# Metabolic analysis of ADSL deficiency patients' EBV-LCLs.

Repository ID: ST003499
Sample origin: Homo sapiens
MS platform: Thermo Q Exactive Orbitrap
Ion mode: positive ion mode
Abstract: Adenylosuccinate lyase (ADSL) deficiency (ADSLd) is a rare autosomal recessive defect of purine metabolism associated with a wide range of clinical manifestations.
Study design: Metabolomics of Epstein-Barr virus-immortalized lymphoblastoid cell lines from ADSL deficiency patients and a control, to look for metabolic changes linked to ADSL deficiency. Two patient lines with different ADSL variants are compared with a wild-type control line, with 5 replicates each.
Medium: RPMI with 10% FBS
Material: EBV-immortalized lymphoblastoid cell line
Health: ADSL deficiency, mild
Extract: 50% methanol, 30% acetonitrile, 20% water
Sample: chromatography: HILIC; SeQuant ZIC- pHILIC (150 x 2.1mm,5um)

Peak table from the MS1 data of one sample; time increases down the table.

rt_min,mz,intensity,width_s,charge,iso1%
9.80,132.119,7.3e5,8,-,-
9.80,491.180,4.3e5,15,-,-
9.80,184.073,2.1e5,33,-,-
9.80,296.066,1.9e5,13,-,-
9.80,137.984,1.5e5,4,-,-
9.80,329.015,7.6e4,11,-,-
9.82,159.077,2.4e5,16,-,-
9.82,103.123,2.2e5,11,-,-
9.82,596.076,1.9e5,14,-,-
9.82,212.109,1.5e5,18,-,-
9.82,259.107,1.4e5,13,-,-
9.82,237.911,1.3e5,8,-,-
9.82,144.928,1.3e5,18,-,-
9.82,256.104,1.2e5,9,-,-
9.82,610.184,1.1e5,16,-,-
9.84,340.154,2.0e5,8,-,-
9.84,273.167,1.5e5,18,-,-
9.84,278.086,1.5e5,14,-,-
9.84,174.076,1.3e5,13,-,-
9.84,185.092,1.3e5,19,-,-
9.84,115.095,1.3e5,4,-,-
9.84,197.117,1.1e5,13,-,-
9.84,169.097,1.0e5,22,-,-
9.84,172.110,1.0e5,16,-,-
9.84,174.992,9.7e4,10,-,-
9.84,196.097,9.1e4,15,-,-
9.86,349.118,5.8e5,50,-,-
9.86,157.074,2.8e5,24,-,-
9.86,367.164,1.8e5,33,-,-
9.86,144.102,1.3e5,13,-,-
9.86,199.108,1.1e5,16,-,-
9.86,105.954,1.1e5,20,-,-
9.86,130.063,1.0e5,5,-,-
9.86,182.118,8.6e4,16,-,-
9.88,193.984,3.1e5,15,-,-
9.88,261.121,2.9e5,20,-,-
9.88,123.055,2.8e5,25,-,-
9.88,332.186,2.3e5,18,1,27
9.88,284.993,1.6e5,8,-,-
9.88,143.118,1.5e5,18,-,-
9.88,216.123,1.3e5,22,-,-
9.88,280.165,1.3e5,8,-,-
9.88,190.050,1.3e5,8,-,-
9.88,109.076,1.2e5,13,-,-
9.88,235.154,1.1e5,11,-,-
9.88,103.087,1.0e5,30,-,-
9.88,229.118,9.6e4,14,-,-
9.88,188.128,8.8e4,23,-,-
9.88,87.092,8.1e4,16,-,-
9.88,268.154,8.0e4,10,-,-
9.88,86.096,7.9e4,11,-,-
9.88,215.023,7.8e4,15,-,-
9.88,298.097,7.6e4,16,-,-
9.90,251.124,6.6e5,15,-,-
9.90,153.991,3.9e5,14,-,-
9.90,98.984,2.8e5,20,-,-
9.90,365.079,2.4e5,10,-,-
9.90,230.186,2.4e5,19,-,-
9.90,276.196,2.4e5,20,-,-
9.90,188.092,2.0e5,20,-,-
9.90,259.955,1.6e5,9,-,-
9.90,170.081,1.5e5,19,-,-
9.90,205.118,1.4e5,15,-,-
9.90,111.044,1.3e5,25,-,-
9.90,372.186,9.7e4,21,-,-
9.90,520.333,9.6e4,11,-,-
9.90,180.102,9.5e4,23,-,-
9.90,151.054,8.4e4,6,-,-
9.92,405.200,3.2e5,25,1,29
9.92,92.017,2.1e5,11,-,-
9.92,383.218,1.6e5,19,-,-
9.92,332.005,1.6e5,27,-,-
9.92,152.071,1.3e5,24,-,-
9.92,144.066,1.1e5,18,-,-
9.92,170.092,1.1e5,10,-,-
9.92,162.076,1.0e5,13,-,-
9.92,220.182,1.0e5,11,-,-
9.92,186.113,1.0e5,24,-,-
9.92,142.123,9.8e4,19,-,-
9.92,177.055,9.8e4,14,-,-
9.92,236.113,9.5e4,16,-,-
9.92,250.988,9.3e4,14,-,-
9.92,184.133,8.9e4,6,-,-
9.92,100.039,8.8e4,20,-,-
9.92,286.201,8.4e4,24,-,-
9.92,200.128,8.4e4,14,-,-
9.92,206.102,8.2e4,21,-,-
9.92,212.181,8.0e4,18,-,-
9.92,288.253,7.9e4,16,-,-
9.92,232.118,7.6e4,15,-,-
9.92,126.066,7.2e4,9,-,-
9.94,111.055,5.2e5,32,-,-
9.94,108.056,3.9e5,25,-,-
9.94,228.269,1.5e5,15,-,-
9.94,111.075,1.4e5,27,-,-
9.94,218.102,1.2e5,24,-,-
9.94,222.170,1.1e5,15,-,-
9.94,432.068,1.1e5,18,-,-
9.94,335.158,1.0e5,16,-,-
9.94,299.948,1.0e5,9,-,-
